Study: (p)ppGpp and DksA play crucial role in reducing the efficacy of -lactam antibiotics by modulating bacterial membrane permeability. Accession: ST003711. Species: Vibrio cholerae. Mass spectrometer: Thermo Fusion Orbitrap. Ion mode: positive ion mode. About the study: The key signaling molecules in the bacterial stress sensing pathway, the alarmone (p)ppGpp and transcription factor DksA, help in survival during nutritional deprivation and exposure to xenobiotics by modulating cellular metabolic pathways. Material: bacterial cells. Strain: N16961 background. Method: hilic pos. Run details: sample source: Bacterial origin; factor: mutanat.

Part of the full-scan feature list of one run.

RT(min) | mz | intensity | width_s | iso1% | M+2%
7.67 | 222.889 | 7.4e3 | 14 | - | -
7.67 | 492.789 | 6.7e3 | 20 | - | -
7.67 | 268.864 | 6.5e3 | 32 | - | -
7.67 | 116.053 | 5.6e3 | 152 | - | -
7.67 | 660.754 | 5.4e3 | 14 | - | -
7.67 | 426.765 | 5.4e3 | 12 | - | -
7.67 | 216.171 | 5.3e3 | 16 | - | -
7.67 | 410.804 | 4.6e3 | 12 | - | -
7.67 | 634.730 | 4.4e3 | 9 | - | -
7.70 | 203.223 | 4.4e4 | 293 | - | -
7.70 | 218.917 | 1.7e4 | 32 | - | -
7.70 | 202.886 | 1.4e4 | 30 | - | -
7.70 | 138.938 | 1.3e4 | 37 | - | -
7.70 | 366.809 | 1.3e4 | 16 | - | -
7.70 | 302.834 | 1.2e4 | 18 | - | -
7.70 | 244.871 | 1.1e4 | 16 | - | -
7.70 | 314.217 | 1.0e4 | 140 | - | -
7.70 | 470.807 | 9.9e3 | 20 | - | -
7.70 | 408.807 | 9.9e3 | 14 | - | -
7.70 | 340.856 | 9.0e3 | 23 | - | -
7.70 | 370.851 | 8.3e3 | 12 | - | -
7.70 | 532.807 | 8.3e3 | 16 | - | -
7.70 | 354.123 | 8.2e3 | 14 | - | -
7.70 | 490.810 | 7.2e3 | 14 | - | -
7.70 | 638.772 | 6.9e3 | 9 | - | -
7.70 | 654.746 | 6.0e3 | 20 | - | -
7.70 | 412.848 | 5.9e3 | 20 | - | -
7.70 | 530.763 | 5.8e3 | 14 | - | -
7.70 | 196.181 | 5.7e3 | 9 | - | -
7.70 | 712.704 | 5.6e3 | 12 | - | -
7.70 | 382.866 | 5.6e3 | 20 | - | -
7.70 | 112.076 | 5.3e3 | 28 | - | -
7.70 | 84.081 | 5.0e3 | 32 | - | -
7.70 | 302.861 | 4.9e3 | 43 | - | -
7.70 | 434.313 | 4.4e3 | 9 | - | -
7.73 | 200.894 | 3.0e4 | 39 | - | -
7.73 | 399.145 | 2.1e4 | 21 | - | -
7.73 | 326.822 | 1.4e4 | 25 | - | -
7.73 | 296.306 | 1.3e4 | 37 | - | -
7.73 | 138.066 | 9.9e3 | 55 | - | -
7.73 | 262.842 | 9.3e3 | 28 | - | -
7.73 | 320.801 | 8.7e3 | 21 | - | -
7.73 | 344.266 | 5.9e3 | 51 | - | -
7.73 | 360.793 | 5.7e3 | 14 | - | -
7.73 | 612.748 | 5.6e3 | 14 | - | -
7.73 | 442.739 | 5.1e3 | 9 | - | -
7.73 | 546.737 | 5.0e3 | 21 | - | -
7.73 | 466.765 | 4.8e3 | 16 | - | -
7.73 | 574.792 | 4.5e3 | 9 | - | -
7.73 | 115.050 | 4.4e3 | 67 | - | -
7.76 | 136.062 | 6.1e4 | 243 | - | -
7.76 | 266.866 | 4.1e4 | 32 | - | -
7.76 | 260.845 | 1.9e4 | 28 | - | -
7.76 | 318.808 | 1.4e4 | 27 | - | -
7.76 | 554.789 | 8.9e3 | 16 | - | -
7.76 | 406.827 | 7.8e3 | 20 | - | -
7.76 | 386.825 | 7.7e3 | 23 | - | -
7.76 | 366.822 | 7.3e3 | 41 | - | -
7.76 | 506.784 | 7.2e3 | 20 | - | -
7.76 | 195.123 | 6.2e3 | 9 | - | -
7.76 | 422.776 | 5.8e3 | 25 | - | -
7.76 | 522.758 | 5.7e3 | 32 | - | -
7.76 | 328.866 | 5.5e3 | 32 | - | -
7.76 | 298.097 | 5.1e3 | 11 | - | -
7.76 | 604.696 | 4.5e3 | 9 | - | -
7.79 | 273.229 | 1.5e4 | 12 | - | -
7.79 | 382.783 | 1.2e4 | 27 | - | -
7.79 | 318.803 | 8.8e3 | 20 | - | -
7.79 | 203.081 | 8.7e3 | 32 | - | -
7.79 | 528.766 | 7.5e3 | 23 | - | -
7.79 | 196.870 | 5.4e3 | 34 | - | -
7.79 | 315.212 | 5.0e3 | 25 | - | -
7.79 | 360.801 | 4.8e3 | 32 | - | -
7.82 | 336.774 | 1.2e4 | 34 | - | -
7.82 | 148.657 | 1.1e4 | 55 | - | -
7.82 | 384.780 | 9.8e3 | 21 | - | -
7.82 | 302.842 | 8.5e3 | 28 | - | -
7.82 | 424.781 | 6.6e3 | 21 | - | -
7.82 | 444.783 | 6.0e3 | 18 | - | -
7.82 | 388.804 | 5.8e3 | 14 | - | -
7.82 | 242.905 | 5.6e3 | 44 | - | -
7.82 | 125.107 | 5.6e3 | 74 | - | -
7.82 | 344.827 | 5.2e3 | 21 | - | -
7.85 | 180.904 | 2.6e4 | 53 | - | -
7.85 | 258.853 | 2.5e4 | 48 | - | -
7.85 | 340.798 | 2.0e4 | 46 | - | -
7.85 | 98.919 | 1.4e4 | 89 | - | -
7.85 | 300.863 | 1.3e4 | 39 | - | -
7.85 | 163.061 | 9.9e3 | 9 | - | -
7.85 | 180.088 | 9.8e3 | 7 | - | -
7.85 | 83.061 | 8.5e3 | 115 | - | -
7.85 | 428.037 | 7.4e3 | 48 | - | -
7.85 | 486.781 | 7.2e3 | 39 | - | -
7.85 | 422.801 | 5.9e3 | 16 | - | -
7.85 | 628.722 | 5.3e3 | 14 | - | -
7.85 | 390.744 | 4.9e3 | 35 | - | -
7.85 | 458.713 | 4.5e3 | 20 | - | -
7.88 | 432.238 | 1.9e4 | 135 | - | -
7.88 | 278.816 | 1.3e4 | 46 | - | -
7.88 | 342.796 | 1.0e4 | 46 | - | -
